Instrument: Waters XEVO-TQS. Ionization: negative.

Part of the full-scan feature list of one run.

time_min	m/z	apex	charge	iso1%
0.88	200.701	2.1e6	-	-
1.05	179.767	2.0e6	-	-
1.41	380.847	2.0e6	-	-
1.54	380.975	2.0e6	-	-
1.67	217.411	2.1e6	-	-
1.85	269.202	2.1e6	-	-
1.93	267.025	1.7e6	-	-
2.02	179.575	2.1e6	-	-
2.02	298.714	1.8e6	-	-
2.11	180.151	2.1e6	-	-
2.15	312.926	2.1e6	-	-
2.15	298.778	1.8e6	-	-
2.33	340.133	2.0e6	-	-
2.37	200.637	2.1e6	-	-
2.37	421.240	1.7e6	-	-
2.46	339.877	1.9e6	-	-
2.55	127.524	1.9e6	-	-
2.55	312.862	1.7e6	-	-
2.77	124.323	2.0e6	-	-
2.81	217.411	1.8e6	-	-
3.03	364.971	2.1e6	-	-
3.07	298.906	1.8e6	-	-
3.12	305.116	1.9e6	-	-
3.21	128.165	2.0e6	-	-
3.21	325.921	1.8e6	-	-
3.29	146.411	1.9e6	-	-
3.29	233.096	1.9e6	-	-
3.29	216.194	1.6e6	-	-
3.34	365.355	1.7e6	-	-
3.38	478.723	2.0e6	-	-
3.38	233.031	1.9e6	-	-
3.38	208.192	1.8e6	-	-
3.47	215.298	1.8e6	-	-
3.47	298.970	1.5e6	-	-
3.51	311.774	2.0e6	-	-
3.51	477.699	1.9e6	-	-
3.51	478.979	1.9e6	-	-
3.60	61.643	2.1e6	-	-
3.60	313.118	1.9e6	-	-
3.60	311.710	1.3e6	-	-
3.78	218.563	2.2e6	-	-
3.82	314.078	2.1e6	-	-
3.82	232.775	1.9e6	-	-
3.82	233.160	1.8e6	-	-
3.91	219.011	1.9e6	-	-
3.91	216.194	1.8e6	-	-
3.95	127.781	1.9e6	-	-
3.95	305.052	1.9e6	-	-
4.04	221.252	1.9e6	-	-
4.08	127.588	1.9e6	-	-
4.08	451.326	1.8e6	-	-
4.08	217.475	1.7e6	-	-
4.08	225.285	1.5e6	-	-
4.13	298.970	1.8e6	-	-
4.13	310.173	1.8e6	-	-
4.13	451.134	1.8e6	-	-
4.17	140.393	2.1e6	-	-
4.17	304.860	2.0e6	-	-
4.22	146.603	2.1e6	-	-
4.26	311.582	2.0e6	-	-
4.26	58.442	1.9e6	-	-
4.26	127.781	1.6e6	-	-
4.30	292.249	2.0e6	-	-
4.30	478.723	1.8e6	-	-
4.30	313.118	1.8e6	-	-
4.39	218.179	2.1e6	-	-
4.39	147.115	1.9e6	-	-
4.44	146.667	1.9e6	-	-
4.48	306.076	1.8e6	-	-
4.66	297.306	1.8e6	-	-
4.66	115.360	1.7e6	-	-
4.70	128.165	1.9e6	-	-
4.70	326.177	1.7e6	-	-
4.74	225.733	2.1e6	-	-
4.74	127.845	2.1e6	-	-
4.74	256.526	1.6e6	-	-
4.74	450.878	1.5e6	-	-
4.79	207.296	2.1e6	-	-
4.79	151.341	1.8e6	-	-
4.79	339.621	1.5e6	-	-
4.83	217.731	1.7e6	-	-
4.83	123.299	1.5e6	-	-
4.83	206.335	1.4e6	-	-
4.88	225.349	1.3e6	-	-
4.92	61.515	1.7e6	-	-
4.92	217.667	1.3e6	-	-
4.96	301.531	2.1e6	-	-
4.96	221.572	2.0e6	-	-
4.96	478.979	1.7e6	-	-
5.01	256.462	2.1e6	-	-
5.01	217.923	1.7e6	-	-
5.05	146.731	1.3e6	-	-
5.14	128.101	1.7e6	-	-
5.18	310.429	1.6e6	-	-
5.18	147.051	1.2e6	-	-
5.23	315.039	1.8e6	-	-
5.23	178.486	1.7e6	-	-
5.27	298.714	2.0e6	-	-
5.27	311.518	1.8e6	-	-
5.31	298.970	2.0e6	-	-
